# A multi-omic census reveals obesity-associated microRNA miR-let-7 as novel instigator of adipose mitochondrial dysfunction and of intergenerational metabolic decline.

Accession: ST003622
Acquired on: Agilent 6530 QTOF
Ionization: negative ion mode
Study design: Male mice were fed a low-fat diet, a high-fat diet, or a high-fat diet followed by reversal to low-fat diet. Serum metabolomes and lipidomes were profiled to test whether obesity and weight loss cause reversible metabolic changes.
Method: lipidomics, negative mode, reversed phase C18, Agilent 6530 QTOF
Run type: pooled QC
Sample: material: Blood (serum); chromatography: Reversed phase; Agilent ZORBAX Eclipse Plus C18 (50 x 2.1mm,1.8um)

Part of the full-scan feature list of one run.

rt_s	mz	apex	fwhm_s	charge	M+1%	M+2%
167	872.497	1.2e3	5	-	-	-
167	759.457	1.2e3	5	-	-	-
167	401.142	1.1e3	5	-	-	-
167	741.455	1.1e3	4	-	-	-
167	681.438	1.1e3	3	-	-	-
167	340.129	1.1e3	13	-	-	-
167	627.393	1.1e3	10	-	-	-
168	735.461	2.0e3	4	-	-	-
168	1013.672	1.4e3	4	1	72	-
168	365.223	1.3e3	7	-	-	-
168	339.204	1.3e3	13	-	-	-
168	511.229	1.2e3	7	-	-	-
168	297.247	1.1e3	40	-	-	-
168	769.462	2.9e3	4	1	55	-
168	412.216	2.2e3	5	1	38	-
168	461.226	1.8e3	6	1	35	-
168	401.220	1.7e3	3	-	-	-
168	668.405	1.3e3	4	-	-	-
168	907.674	1.3e3	3	-	-	-
168	545.215	1.3e3	6	-	-	-
168	527.256	1.3e3	6	-	-	-
168	440.231	1.2e3	3	-	-	-
168	851.469	1.2e3	3	1	59	-
168	644.369	1.1e3	5	-	-	-
169	415.304	2.5e3	4	1	38	-
169	386.324	2.4e3	6	-	-	-
169	401.214	1.9e3	5	-	-	-
169	631.242	1.5e3	6	-	-	-
169	388.216	2.9e3	5	-	-	-
169	631.250	1.6e3	5	-	-	-
169	485.222	1.4e3	2	-	-	-
169	371.225	1.3e3	5	-	-	-
170	543.227	1.2e3	6	-	-	-
170	269.091	1.1e3	6	-	-	-
170	625.233	1.1e3	5	-	-	-
170	417.326	1.1e3	3	-	-	-
171	729.458	1.4e3	9	1	59	42
172	480.379	1.4e3	5	-	-	-
172	283.041	1.2e3	7	-	-	-
172	234.981	1.1e3	13	-	-	-
172	216.939	1.3e3	9	-	-	-
172	381.238	1.2e3	11	-	-	-
173	479.375	2.6e3	6	-	-	-
173	493.338	2.3e3	4	1	44	-
173	373.014	1.4e3	9	-	-	-
173	219.010	1.1e3	15	-	-	-
173	422.151	1.4e3	8	-	-	-
174	202.034	1.1e3	5	-	-	-
174	636.425	1.6e3	5	1	50	-
174	160.978	1.4e3	9	-	-	-
174	611.405	1.1e3	6	-	-	-
175	627.021	1.8e3	10	-	-	-
175	508.357	1.8e3	5	-	-	-
175	171.104	1.3e3	6	-	-	-
175	300.015	1.1e3	28	-	-	-
175	158.943	1.6e3	6	-	-	-
175	325.186	1.2e3	19	-	-	-
175	218.937	1.1e3	7	-	-	-
176	574.414	1.2e3	8	-	-	-
176	509.356	1.2e3	6	-	-	-
176	709.023	1.2e3	8	-	-	-
177	341.252	1.7e3	3	-	-	-
177	703.003	1.3e3	6	-	-	-
177	373.018	1.1e3	5	-	-	-
178	687.417	1.9e3	4	-	-	-
178	239.091	1.9e3	3	-	-	-
178	624.394	1.1e3	7	-	-	-
179	685.434	2.0e3	8	1	49	-
179	277.191	2.1e3	21	-	-	-
179	639.454	1.7e3	4	-	-	-
179	209.009	1.6e3	44	-	-	-
179	412.258	1.3e3	2	-	-	-
179	557.456	1.2e3	5	-	-	-
180	323.223	2.8e3	7	-	-	-
180	735.468	1.5e3	7	-	-	-
180	430.161	1.4e3	32	-	-	-
180	195.085	1.2e3	2	-	-	-
180	653.217	1.2e3	6	-	-	-
180	269.100	1.1e3	2	-	-	-
180	116.976	2.8e3	37	-	-	-
180	596.368	2.3e3	4	-	-	-
180	253.035	2.1e3	20	-	-	-
180	401.137	1.8e3	17	-	-	-
180	943.471	1.6e3	6	1	58	-
180	607.467	1.6e3	4	-	-	-
180	375.185	1.6e3	11	-	-	-
180	409.243	1.4e3	4	-	-	-
180	403.126	1.4e3	8	-	-	-
180	455.114	1.3e3	8	-	-	-
180	599.220	1.2e3	3	-	-	-
180	571.213	1.1e3	3	-	-	-
180	321.007	1.1e3	21	-	-	-
181	351.226	3.0e3	4	-	-	-
181	975.682	2.7e3	4	1	56	25
181	376.105	2.6e3	42	-	-	-
181	517.220	2.5e3	4	-	-	-
181	454.122	2.4e3	5	-	-	-
181	1051.669	2.4e3	4	1	75	-
181	969.664	2.1e3	4	1	61	-
181	422.134	1.9e3	5	-	-	-
181	887.661	1.8e3	4	1	80	-
181	631.432	1.7e3	5	1	51	-
181	1057.684	1.6e3	5	1	75	-
181	217.127	1.5e3	2	-	-	-
181	713.438	1.4e3	4	1	57	-
181	335.039	1.4e3	10	-	-	-
181	395.207	1.3e3	6	-	-	-
181	675.463	1.3e3	5	1	49	-
181	1133.670	1.3e3	4	1	74	-
181	735.219	1.2e3	7	-	-	-
181	381.233	1.1e3	10	-	-	-
181	297.247	1.1e3	6	-	-	-
181	1139.688	1.1e3	4	-	-	-
181	861.470	3.1e3	5	-	-	-
181	479.255	2.6e3	5	-	-	-
181	449.251	2.3e3	5	-	-	-
181	225.009	2.2e3	26	-	-	-
181	555.220	1.9e3	6	-	-	-
181	319.242	1.9e3	7	-	-	-
181	597.367	1.8e3	4	-	-	-
181	352.223	1.6e3	10	-	-	-
181	477.201	1.6e3	5	-	-	-
181	487.231	1.6e3	7	-	-	-
181	531.253	1.6e3	5	-	-	-
181	340.130	1.5e3	9	-	-	-
181	689.472	1.5e3	4	-	-	-
181	441.259	1.2e3	9	-	-	-
181	398.244	1.2e3	7	-	-	-
182	341.114	3.3e3	12	-	-	-
182	351.230	2.9e3	6	-	-	-
182	641.424	2.2e3	5	-	-	-
182	937.454	2.0e3	5	1	52	-
182	179.060	1.9e3	37	-	-	-
182	422.220	1.8e3	5	-	-	-
182	431.193	1.3e3	4	-	-	-
182	396.220	1.2e3	4	-	-	-
182	1019.457	1.1e3	6	1	63	-
182	1089.899	1.1e3	3	1	58	-
182	405.226	2.1e3	7	-	-	-
182	747.253	1.7e3	8	-	-	-
182	531.259	1.6e3	4	-	-	-
183	741.236	2.1e3	7	-	-	-
183	473.282	1.7e3	9	-	-	-
183	284.271	1.5e3	10	-	-	-
183	569.231	1.4e3	5	-	-	-
183	323.225	2.7e3	8	-	-	-
183	750.535	2.2e3	5	1	61	-
183	415.310	1.9e3	64	1	39	-
184	359.001	1.8e3	53	-	-	-
184	583.468	1.6e3	3	-	-	-
184	171.102	1.4e3	25	-	-	-
184	823.237	1.3e3	9	-	-	-
184	447.350	1.3e3	12	-	-	-
184	641.415	2.7e3	5	1	44	25
184	469.261	2.2e3	5	-	-	-
185	441.252	1.4e3	3	-	-	-
185	735.458	1.2e3	5	-	-	-
185	539.001	1.1e3	8	-	-	-
185	551.258	1.1e3	2	-	-	-
185	509.335	2.7e3	4	-	-	-
185	155.012	1.3e3	4	-	-	-
185	179.063	1.2e3	3	-	-	-
185	157.126	1.2e3	39	-	-	-
186	242.180	2.2e3	5	-	-	-
186	627.020	1.8e3	7	-	-	-
186	155.005	1.6e3	39	-	-	-
186	423.149	1.3e3	4	-	-	-
186	620.450	1.3e3	6	-	-	-
187	225.007	2.0e3	4	-	-	-
187	151.003	2.0e3	101	-	-	-
187	762.534	1.9e3	5	-	-	-
187	759.500	1.7e3	4	1	59	-
187	202.039	1.1e3	14	-	-	-
187	421.160	2.7e3	9	-	-	-
187	763.534	1.6e3	6	-	-	-
187	619.388	1.3e3	5	-	-	-
187	311.176	1.1e3	5	-	-	-
188	499.176	3.2e3	3	-	-	-
188	422.142	1.5e3	6	-	-	-
188	158.942	1.5e3	6	-	-	-
188	181.075	1.4e3	41	-	-	-
188	327.240	1.3e3	4	-	-	-
189	233.032	1.8e3	6	-	-	-
189	1647.981	1.4e3	8	-	-	-
189	983.005	1.3e3	5	-	-	-
189	373.015	1.3e3	8	-	-	-
189	602.446	1.3e3	3	-	-	-
189	441.261	1.2e3	2	-	-	-
189	266.154	1.1e3	5	-	-	-
189	397.235	1.7e3	7	-	-	-
189	325.188	1.3e3	23	-	-	-
189	219.009	1.2e3	7	-	-	-
190	493.257	2.0e3	5	1	43	-
190	576.434	1.3e3	7	1	46	-
190	559.472	2.6e3	7	1	39	-
190	715.479	1.6e3	10	1	59	-
190	692.270	1.4e3	9	-	-	-
190	335.042	1.1e3	10	-	-	-
190	761.233	1.1e3	8	-	-	-
191	633.485	2.2e3	3	1	47	-
191	546.421	1.9e3	8	1	46	-
191	776.546	1.9e3	4	1	50	-
191	513.246	1.7e3	8	-	-	-
191	723.474	1.3e3	6	-	-	-
191	543.235	2.4e3	4	-	-	-
191	581.233	2.3e3	7	1	31	-
191	989.486	1.9e3	6	-	-	-
192	1047.713	2.9e3	4	1	79	27
192	495.372	2.8e3	6	1	33	-
192	431.242	2.7e3	7	-	-	-
192	448.240	2.5e3	6	-	-	-
192	543.239	2.2e3	7	-	-	-
192	602.456	1.7e3	6	1	60	-
192	585.223	1.6e3	5	-	-	-
192	401.138	1.5e3	23	-	-	-
192	727.496	1.5e3	5	1	60	46
192	1211.716	1.4e3	5	1	73	-
192	425.265	1.4e3	9	-	-	-
192	1351.945	1.3e3	3	1	100	-
192	847.476	1.3e3	3	-	-	-
192	597.229	1.2e3	6	-	-	-
192	679.436	1.1e3	2	-	-	-
192	1202.250	3.4e3	6	1	40	-
192	965.710	3.2e3	4	1	60	24
192	1129.712	3.2e3	4	1	63	-
192	421.214	3.1e3	4	-	-	-
192	1135.729	2.4e3	5	1	84	-
192	601.461	2.2e3	3	-	-	-
192	765.469	1.8e3	4	1	42	-
192	503.221	1.7e3	7	-	-	-
192	179.061	1.6e3	17	-	-	-
192	721.462	1.6e3	6	-	-	-
192	670.487	1.5e3	5	-	-	-
192	995.504	1.5e3	6	1	57	-
192	1275.959	1.3e3	4	1	82	-
192	775.500	1.2e3	5	-	-	-
192	625.242	1.2e3	6	-	-	-
192	663.232	1.2e3	4	-	-	-
192	335.036	1.2e3	4	-	-	-
192	883.705	1.1e3	2	-	-	-
192	280.987	1.1e3	3	-	-	-
193	683.464	2.5e3	4	1	60	44
193	505.271	2.2e3	7	1	47	-
193	557.271	1.7e3	8	-	-	-
193	340.129	1.5e3	14	-	-	-
193	424.270	1.5e3	5	-	-	-
193	691.468	1.3e3	2	-	-	-
193	1217.735	1.3e3	4	1	68	-
193	990.492	1.1e3	5	-	-	-
193	709.487	1.1e3	5	-	-	-
193	1071.486	1.1e3	7	-	-	-
193	622.384	3.3e3	6	-	-	-
193	475.268	3.0e3	5	-	-	-
193	623.381	2.4e3	5	-	-	-
193	609.484	1.9e3	2	1	51	-
193	557.279	1.8e3	5	-	-	-
193	1193.963	1.2e3	3	1	91	-
194	419.248	2.4e3	6	-	-	-
194	341.208	2.0e3	7	-	-	-
194	767.251	2.2e3	8	1	40	-
194	375.182	1.7e3	10	-	-	-
194	686.253	1.5e3	8	-	-	-
195	349.239	3.3e3	7	-	-	-
195	319.233	1.3e3	11	-	-	-
195	327.238	1.2e3	5	-	-	-
195	422.140	1.9e3	7	-	-	-
195	597.385	1.9e3	6	-	-	-
195	849.252	1.3e3	9	-	-	-
195	679.232	1.1e3	7	-	-	-
196	647.420	1.9e3	8	1	49	-
196	217.126	1.7e3	4	-	-	-
196	773.268	1.3e3	10	-	-	-
196	118.974	1.1e3	22	-	-	-
197	516.387	1.2e3	4	-	-	-
198	634.474	2.2e3	7	-	-	-
198	381.237	1.1e3	5	-	-	-
198	96.972	1.1e3	35	-	-	-
198	437.272	1.8e3	4	-	-	-
198	277.187	1.6e3	4	-	-	-
198	536.391	1.1e3	5	-	-	-
199	499.181	2.6e3	6	-	-	-
199	239.100	2.5e3	7	-	-	-
199	544.388	2.2e3	6	1	49	-
199	397.230	1.3e3	20	-	-	-
199	388.033	1.1e3	28	-	-	-
200	121.036	1.6e3	15	-	-	-
200	976.509	1.3e3	6	-	-	-
200	731.471	1.4e3	3	1	62	-
201	607.425	2.6e3	5	1	47	-
201	160.979	1.4e3	15	-	-	-
201	455.016	1.2e3	49	-	-	-
201	731.478	1.5e3	7	1	57	35
201	643.437	1.3e3	7	-	-	-
202	414.274	1.9e3	4	-	-	-
202	495.270	1.9e3	4	-	-	-
202	790.565	1.5e3	6	1	54	-
202	255.367	1.3e3	4	-	-	-
202	422.149	1.3e3	5	-	-	-
202	311.174	1.2e3	15	-	-	-
202	433.257	1.2e3	10	-	-	-
202	351.254	2.9e3	12	-	-	-
202	642.442	1.6e3	5	-	-	-
203	672.454	2.0e3	7	-	-	-
203	365.270	1.4e3	2	-	-	-
203	747.469	1.3e3	9	-	-	-
204	671.453	2.0e3	6	-	-	-
204	373.015	1.5e3	19	-	-	-
204	321.007	1.2e3	8	-	-	-
204	335.039	1.1e3	23	-	-	-
205	422.142	1.6e3	7	-	-	-
205	614.445	1.3e3	15	1	53	-
205	638.442	2.5e3	7	1	55	20
205	607.461	2.2e3	4	-	-	-
205	419.248	1.5e3	6	-	-	-
205	475.214	1.2e3	33	-	-	-
206	686.466	2.7e3	6	-	-	-
206	130.948	2.0e3	54	-	-	-
206	151.002	1.6e3	4	-	-	-
206	471.272	1.4e3	6	-	-	-
207	423.153	1.3e3	16	-	-	-
207	441.257	1.2e3	5	-	-	-
207	313.083	2.5e3	4	-	-	-
207	1002.523	1.8e3	8	1	64	28
207	234.981	1.1e3	10	-	-	-
208	165.046	1.6e3	4	-	-	-
208	225.066	1.6e3	2	-	-	-
208	305.229	1.4e3	6	-	-	-
209	155.004	1.5e3	6	-	-	-
209	239.062	1.8e3	4	-	-	-
209	664.457	1.2e3	7	-	-	-
209	203.032	1.1e3	18	-	-	-
210	687.461	1.8e3	10	1	52	-
210	225.011	1.9e3	3	-	-	-
211	738.459	1.3e3	7	1	50	-
211	269.093	1.1e3	24	-	-	-
212	659.436	1.5e3	9	1	49	-
212	465.315	1.5e3	5	-	-	-
212	621.004	1.3e3	20	-	-	-
212	267.236	1.5e3	20	-	-	-
212	703.443	1.4e3	9	-	-	-
213	710.427	1.4e3	7	-	-	-
213	639.414	1.3e3	5	1	63	-
213	377.270	1.2e3	7	-	-	-
213	849.575	1.1e3	4	1	65	-
213	388.034	1.1e3	30	-	-	-
214	627.426	2.1e3	5	-	-	-
214	820.462	1.1e3	7	-	-	-
214	101.007	1.9e3	3	-	-	-
215	978.524	1.4e3	7	1	60	-
215	609.439	1.1e3	7	1	63	-
216	628.460	1.5e3	5	-	-	-
216	423.147	1.2e3	9	-	-	-
217	311.173	1.2e3	15	-	-	-
217	700.482	3.3e3	7	1	51	21
218	239.099	2.7e3	11	-	-	-
218	630.478	2.4e3	6	-	-	-
218	358.287	1.2e3	5	-	-	-
219	423.314	2.2e3	5	1	36	-
219	280.240	1.1e3	19	-	-	-
219	283.038	1.5e3	18	-	-	-
219	631.480	1.2e3	7	-	-	-
220	373.018	1.4e3	7	-	-	-
221	397.230	1.1e3	17	-	-	-
221	792.548	1.5e3	5	1	50	-
221	285.185	1.2e3	30	-	-	-
221	602.465	1.1e3	4	-	-	-
222	239.098	2.8e3	17	-	-	-
222	333.282	1.6e3	3	-	-	-
222	463.246	1.3e3	5	-	-	-
222	442.257	1.2e3	5	-	-	-
222	203.036	1.1e3	8	-	-	-
222	381.244	3.0e3	5	1	27	-
222	753.525	2.8e3	4	1	45	-
222	368.247	2.6e3	5	-	-	-
222	693.281	2.6e3	5	1	49	-
222	501.246	2.4e3	4	1	28	-
222	677.435	2.2e3	6	1	56	-
222	775.282	1.5e3	6	-	-	-
222	835.529	1.4e3	3	1	65	-
222	669.460	1.3e3	6	-	-	-
222	379.256	1.3e3	4	-	-	-
222	851.273	1.1e3	5	-	-	-
223	605.263	3.0e3	5	1	33	-
223	687.265	2.5e3	5	1	38	-
223	669.454	1.9e3	3	-	-	-
223	277.189	1.8e3	28	-	-	-
223	395.282	1.6e3	5	-	-	-
223	769.267	1.5e3	5	1	35	-
223	433.261	1.3e3	5	-	-	-
223	341.226	1.3e3	5	-	-	-
223	401.141	1.1e3	10	-	-	-
223	612.467	2.3e3	8	-	-	-
223	351.254	2.2e3	7	-	-	-
223	306.031	1.9e3	67	-	-	-
223	375.184	1.2e3	6	-	-	-
224	305.220	1.9e3	11	-	-	-
224	533.313	1.7e3	5	1	42	-
224	831.506	1.3e3	15	1	61	-
225	283.041	1.5e3	13	-	-	-
225	253.036	1.4e3	29	-	-	-
